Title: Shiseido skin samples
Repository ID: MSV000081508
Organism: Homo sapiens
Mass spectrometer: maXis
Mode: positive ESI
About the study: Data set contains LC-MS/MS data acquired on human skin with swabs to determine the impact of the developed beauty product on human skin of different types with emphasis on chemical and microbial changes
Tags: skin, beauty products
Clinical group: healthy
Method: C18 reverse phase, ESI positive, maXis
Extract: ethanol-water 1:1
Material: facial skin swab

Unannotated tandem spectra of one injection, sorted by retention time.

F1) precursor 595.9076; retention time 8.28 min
{m/z: 85.0656 i: 664 | m/z: 158.9704 i: 570 | m/z: 191.1319 i: 758 | m/z: 237.2212 i: 742 | m/z: 253.2878 i: 578 | m/z: 258.1572 i: 688 | m/z: 284.8072 i: 523 | m/z: 310.3247 i: 508 | m/z: 329.3386 i: 516 | m/z: 339.9052 i: 562 | m/z: 342.3514 i: 531 | m/z: 499.2556 i: 1000 | m/z: 502.7634 i: 898 | m/z: 511.7914 i: 766 | m/z: 532.3652 i: 992 | m/z: 554.3832 i: 742 | m/z: 555.3741 i: 758 | m/z: 570.3520 i: 547 | m/z: 571.3356 i: 734 | m/z: 579.6019 i: 805 | m/z: 593.4304 i: 523 | m/z: 593.4666 i: 523}

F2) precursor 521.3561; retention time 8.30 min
{m/z: 83.0818 i: 125 | m/z: 89.0606 i: 422 | m/z: 97.0991 i: 198 | m/z: 97.1203 i: 122 | m/z: 107.0724 i: 134 | m/z: 133.0858 i: 1000 | m/z: 134.0889 i: 117 | m/z: 155.1848 i: 129 | m/z: 175.0967 i: 191 | m/z: 177.0400 i: 121 | m/z: 177.1133 i: 357 | m/z: 178.1007 i: 116 | m/z: 179.1257 i: 160 | m/z: 232.1284 i: 148 | m/z: 243.1144 i: 124 | m/z: 276.1546 i: 190 | m/z: 314.2498 i: 155 | m/z: 341.3386 i: 173 | m/z: 395.2236 i: 476 | m/z: 436.7361 i: 121 | m/z: 503.3100 i: 254 | m/z: 519.4542 i: 155}

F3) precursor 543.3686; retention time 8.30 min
{m/z: 89.0596 i: 1000 | m/z: 133.0852 i: 332 | m/z: 177.1161 i: 723 | m/z: 207.0149 i: 320 | m/z: 221.1285 i: 466 | m/z: 239.1495 i: 439 | m/z: 265.1792 i: 285 | m/z: 281.2529 i: 281 | m/z: 283.1777 i: 245 | m/z: 333.1806 i: 312 | m/z: 344.7980 i: 300 | m/z: 372.2271 i: 324 | m/z: 377.2271 i: 320 | m/z: 441.3212 i: 285 | m/z: 455.3451 i: 336 | m/z: 491.4359 i: 245 | m/z: 510.3651 i: 431 | m/z: 520.3190 i: 490 | m/z: 529.4100 i: 379 | m/z: 540.3301 i: 265 | m/z: 540.8421 i: 561 | m/z: 541.3574 i: 466}

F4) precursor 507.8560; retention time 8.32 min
{m/z: 89.0599 i: 1000 | m/z: 97.1067 i: 155 | m/z: 133.0839 i: 861 | m/z: 144.0721 i: 222 | m/z: 166.0880 i: 291 | m/z: 177.1058 i: 218 | m/z: 183.2076 i: 179 | m/z: 210.1207 i: 259 | m/z: 239.1475 i: 142 | m/z: 254.1447 i: 153 | m/z: 283.1743 i: 153 | m/z: 287.1444 i: 232 | m/z: 297.3135 i: 167 | m/z: 333.1862 i: 213 | m/z: 373.7131 i: 301 | m/z: 377.2409 i: 142 | m/z: 455.3280 i: 168 | m/z: 481.2600 i: 184 | m/z: 497.4005 i: 167 | m/z: 498.3731 i: 151 | m/z: 499.3541 i: 796 | m/z: 499.8549 i: 347}

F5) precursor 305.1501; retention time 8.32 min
{m/z: 90.9995 i: 52 | m/z: 115.9634 i: 39 | m/z: 182.8904 i: 78 | m/z: 244.8840 i: 48 | m/z: 261.8891 i: 36 | m/z: 262.8950 i: 87 | m/z: 283.8970 i: 90 | m/z: 290.1486 i: 61 | m/z: 303.1309 i: 38 | m/z: 305.1531 i: 1000}

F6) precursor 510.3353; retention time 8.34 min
{m/z: 89.0560 i: 601 | m/z: 117.0930 i: 927 | m/z: 121.0940 i: 482 | m/z: 127.1561 i: 632 | m/z: 133.0827 i: 1000 | m/z: 144.0714 i: 647 | m/z: 155.1772 i: 808 | m/z: 188.1026 i: 518 | m/z: 232.1365 i: 746 | m/z: 254.1351 i: 596 | m/z: 349.2042 i: 368 | m/z: 373.2418 i: 358 | m/z: 374.7168 i: 544 | m/z: 375.1924 i: 404 | m/z: 380.7739 i: 445 | m/z: 386.7468 i: 482 | m/z: 443.3104 i: 472 | m/z: 444.8118 i: 456 | m/z: 447.8078 i: 451 | m/z: 456.3307 i: 399 | m/z: 499.8419 i: 580 | m/z: 500.3605 i: 901}

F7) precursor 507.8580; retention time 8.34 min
{m/z: 89.0674 i: 608 | m/z: 99.1164 i: 459 | m/z: 132.9838 i: 407 | m/z: 174.0272 i: 340 | m/z: 177.1098 i: 428 | m/z: 188.1017 i: 474 | m/z: 211.2375 i: 536 | m/z: 232.1273 i: 516 | m/z: 240.9913 i: 366 | m/z: 276.1626 i: 505 | m/z: 277.1205 i: 448 | m/z: 282.9893 i: 397 | m/z: 295.0719 i: 356 | m/z: 298.1703 i: 619 | m/z: 309.1862 i: 443 | m/z: 371.7208 i: 557 | m/z: 439.3342 i: 345 | m/z: 459.3893 i: 443 | m/z: 489.0298 i: 866 | m/z: 499.3687 i: 1000 | m/z: 499.8271 i: 469 | m/z: 499.8636 i: 706}

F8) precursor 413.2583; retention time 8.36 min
{m/z: 80.9504 i: 84 | m/z: 301.1385 i: 182 | m/z: 302.1268 i: 40 | m/z: 313.2792 i: 54 | m/z: 339.3345 i: 92 | m/z: 355.9016 i: 57 | m/z: 411.4687 i: 68 | m/z: 413.2643 i: 1000}

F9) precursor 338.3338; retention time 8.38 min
{m/z: 81.0684 i: 194 | m/z: 95.0852 i: 376 | m/z: 97.0993 i: 283 | m/z: 101.0976 i: 94 | m/z: 109.1017 i: 78 | m/z: 128.1063 i: 79 | m/z: 135.1212 i: 97 | m/z: 137.1328 i: 100 | m/z: 140.1490 i: 80 | m/z: 142.1230 i: 223 | m/z: 153.1327 i: 89 | m/z: 163.1440 i: 192 | m/z: 170.1552 i: 115 | m/z: 177.1629 i: 92 | m/z: 223.2378 i: 81 | m/z: 226.2170 i: 87 | m/z: 268.2594 i: 198 | m/z: 296.2923 i: 100 | m/z: 303.3026 i: 342 | m/z: 303.3361 i: 112 | m/z: 321.3114 i: 1000 | m/z: 322.3167 i: 144}

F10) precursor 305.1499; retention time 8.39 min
{m/z: 199.1639 i: 86 | m/z: 270.1614 i: 58 | m/z: 279.9625 i: 118 | m/z: 280.8424 i: 127 | m/z: 303.1456 i: 75 | m/z: 305.1537 i: 1000}

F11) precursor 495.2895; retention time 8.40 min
{m/z: 109.1056 i: 133 | m/z: 157.0842 i: 93 | m/z: 207.1716 i: 88 | m/z: 224.9055 i: 145 | m/z: 256.8927 i: 70 | m/z: 280.3202 i: 28 | m/z: 342.7693 i: 141 | m/z: 392.7691 i: 45 | m/z: 393.9417 i: 85 | m/z: 433.1746 i: 49 | m/z: 452.7522 i: 70 | m/z: 452.8195 i: 89 | m/z: 458.8238 i: 53 | m/z: 474.6528 i: 88 | m/z: 493.3204 i: 92 | m/z: 493.3660 i: 1000 | m/z: 493.4760 i: 107}

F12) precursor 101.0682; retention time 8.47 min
{m/z: 101.0679 i: 1000}

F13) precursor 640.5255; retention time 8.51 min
{m/z: 137.1284 i: 351 | m/z: 177.1106 i: 643 | m/z: 227.1960 i: 467 | m/z: 239.1795 i: 636 | m/z: 263.2322 i: 591 | m/z: 284.8123 i: 1000 | m/z: 299.7233 i: 500 | m/z: 342.3472 i: 435 | m/z: 353.3405 i: 442 | m/z: 368.3253 i: 312 | m/z: 373.2452 i: 357 | m/z: 384.2869 i: 565 | m/z: 421.7780 i: 357 | m/z: 464.2647 i: 513 | m/z: 503.3499 i: 448 | m/z: 539.6320 i: 734 | m/z: 574.8187 i: 682 | m/z: 601.4542 i: 403 | m/z: 623.5244 i: 305 | m/z: 624.5053 i: 286 | m/z: 625.5112 i: 377 | m/z: 638.4131 i: 403}

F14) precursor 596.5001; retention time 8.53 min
{m/z: 113.1325 i: 393 | m/z: 133.0864 i: 519 | m/z: 282.8133 i: 229 | m/z: 293.1619 i: 323 | m/z: 299.2339 i: 196 | m/z: 327.2003 i: 229 | m/z: 342.7744 i: 304 | m/z: 347.0344 i: 285 | m/z: 405.8178 i: 374 | m/z: 444.7581 i: 215 | m/z: 447.2844 i: 308 | m/z: 447.4008 i: 150 | m/z: 505.7367 i: 304 | m/z: 514.6956 i: 308 | m/z: 559.1552 i: 332 | m/z: 577.6194 i: 229 | m/z: 579.4881 i: 1000 | m/z: 580.4835 i: 468 | m/z: 580.6143 i: 323 | m/z: 581.4969 i: 290 | m/z: 588.5238 i: 182 | m/z: 593.3805 i: 421}

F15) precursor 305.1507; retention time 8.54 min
{m/z: 159.9595 i: 51 | m/z: 217.8881 i: 171 | m/z: 240.8901 i: 112 | m/z: 245.8764 i: 78 | m/z: 280.9033 i: 46 | m/z: 281.9186 i: 69 | m/z: 288.8999 i: 84 | m/z: 305.1551 i: 1000}

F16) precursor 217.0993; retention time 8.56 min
{m/z: 176.1162 i: 707 | m/z: 176.9466 i: 1000}

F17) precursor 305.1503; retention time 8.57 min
{m/z: 105.0494 i: 152 | m/z: 137.0552 i: 456 | m/z: 162.9103 i: 504 | m/z: 166.0419 i: 632 | m/z: 177.1611 i: 256 | m/z: 204.0213 i: 528 | m/z: 215.8771 i: 688 | m/z: 217.8783 i: 448 | m/z: 218.9135 i: 688 | m/z: 228.9351 i: 528 | m/z: 235.8910 i: 512 | m/z: 236.8993 i: 688 | m/z: 237.9592 i: 272 | m/z: 239.0745 i: 120 | m/z: 246.8928 i: 376 | m/z: 258.2170 i: 384 | m/z: 262.8278 i: 584 | m/z: 278.1538 i: 712 | m/z: 280.8994 i: 552 | m/z: 282.8863 i: 632 | m/z: 283.8995 i: 504 | m/z: 285.8136 i: 1000}

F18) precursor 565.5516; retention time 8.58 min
{m/z: 281.2928 i: 172 | m/z: 281.3169 i: 111 | m/z: 282.1858 i: 51 | m/z: 282.2764 i: 1000 | m/z: 283.2827 i: 293 | m/z: 294.9400 i: 114 | m/z: 296.9320 i: 78 | m/z: 299.3071 i: 253 | m/z: 300.3053 i: 92 | m/z: 309.3320 i: 93 | m/z: 310.3102 i: 700 | m/z: 311.3098 i: 282 | m/z: 312.3113 i: 150 | m/z: 327.3391 i: 273 | m/z: 328.3318 i: 47 | m/z: 396.7916 i: 85 | m/z: 399.7456 i: 24 | m/z: 407.7511 i: 69 | m/z: 501.7576 i: 128 | m/z: 504.5350 i: 82 | m/z: 548.5573 i: 81 | m/z: 561.7091 i: 69}

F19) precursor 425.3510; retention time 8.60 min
{m/z: 117.0900 i: 550 | m/z: 144.9543 i: 144 | m/z: 174.0873 i: 400 | m/z: 177.0165 i: 644 | m/z: 203.0459 i: 275 | m/z: 226.9478 i: 362 | m/z: 246.8897 i: 394 | m/z: 251.2020 i: 519 | m/z: 253.2828 i: 331 | m/z: 298.9115 i: 444 | m/z: 303.8541 i: 388 | m/z: 314.0602 i: 631 | m/z: 400.9110 i: 369 | m/z: 423.3383 i: 1000}

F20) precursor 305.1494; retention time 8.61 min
{m/z: 154.1299 i: 871 | m/z: 155.1010 i: 595 | m/z: 167.0802 i: 656 | m/z: 231.1088 i: 267 | m/z: 244.0900 i: 699 | m/z: 263.8891 i: 448 | m/z: 263.9319 i: 1000 | m/z: 265.8921 i: 586 | m/z: 303.0980 i: 595}

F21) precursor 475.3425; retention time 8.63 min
{m/z: 138.9107 i: 600 | m/z: 242.8467 i: 582 | m/z: 251.2568 i: 645 | m/z: 260.8906 i: 182 | m/z: 285.8077 i: 354 | m/z: 305.2383 i: 291 | m/z: 306.8245 i: 1000 | m/z: 306.9566 i: 527 | m/z: 336.1918 i: 745 | m/z: 403.8279 i: 345 | m/z: 427.8781 i: 555 | m/z: 438.3630 i: 618 | m/z: 472.5216 i: 682 | m/z: 473.3562 i: 600}

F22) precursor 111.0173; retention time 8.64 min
{m/z: 97.0071 i: 1000}

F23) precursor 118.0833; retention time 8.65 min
{m/z: 77.0032 i: 163 | m/z: 118.0862 i: 1000}

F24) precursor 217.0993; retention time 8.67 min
{m/z: 82.9442 i: 429 | m/z: 147.0913 i: 949 | m/z: 174.9535 i: 929 | m/z: 189.0626 i: 663 | m/z: 190.0920 i: 1000}

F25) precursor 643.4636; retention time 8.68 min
{m/z: 115.1101 i: 99 | m/z: 163.1475 i: 113 | m/z: 227.1992 i: 169 | m/z: 253.2302 i: 110 | m/z: 254.2895 i: 88 | m/z: 263.9421 i: 102 | m/z: 284.2777 i: 98 | m/z: 286.9804 i: 83 | m/z: 331.1852 i: 93 | m/z: 349.1867 i: 121 | m/z: 357.1784 i: 99 | m/z: 367.3605 i: 139 | m/z: 413.2803 i: 97 | m/z: 455.8663 i: 97 | m/z: 459.3853 i: 88 | m/z: 491.8381 i: 98 | m/z: 563.3690 i: 95 | m/z: 587.4437 i: 83 | m/z: 595.7921 i: 116 | m/z: 609.7986 i: 88 | m/z: 641.4356 i: 139 | m/z: 643.4717 i: 1000}

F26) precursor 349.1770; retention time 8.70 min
{m/z: 250.1551 i: 76 | m/z: 347.1635 i: 149 | m/z: 347.2036 i: 106 | m/z: 347.2910 i: 109 | m/z: 349.1791 i: 1000}

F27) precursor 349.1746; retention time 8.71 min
{m/z: 117.0653 i: 1000 | m/z: 145.9742 i: 602 | m/z: 190.8959 i: 932 | m/z: 245.1444 i: 806 | m/z: 346.8233 i: 282 | m/z: 347.1693 i: 505}

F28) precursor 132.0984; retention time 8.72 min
{m/z: 86.0953 i: 230 | m/z: 91.5026 i: 195 | m/z: 93.2055 i: 41 | m/z: 99.5106 i: 155 | m/z: 99.6208 i: 122 | m/z: 100.5117 i: 138 | m/z: 101.3821 i: 68 | m/z: 108.5319 i: 182 | m/z: 109.5187 i: 178 | m/z: 115.9672 i: 103 | m/z: 117.5215 i: 108 | m/z: 132.1012 i: 1000}

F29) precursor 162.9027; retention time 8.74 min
{m/z: 117.9752 i: 427 | m/z: 122.0933 i: 63 | m/z: 132.9660 i: 357 | m/z: 134.9558 i: 84 | m/z: 162.9054 i: 1000}

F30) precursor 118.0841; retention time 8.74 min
{m/z: 117.8318 i: 110 | m/z: 118.0851 i: 1000 | m/z: 118.1236 i: 431 | m/z: 118.1532 i: 32 | m/z: 118.1913 i: 226}
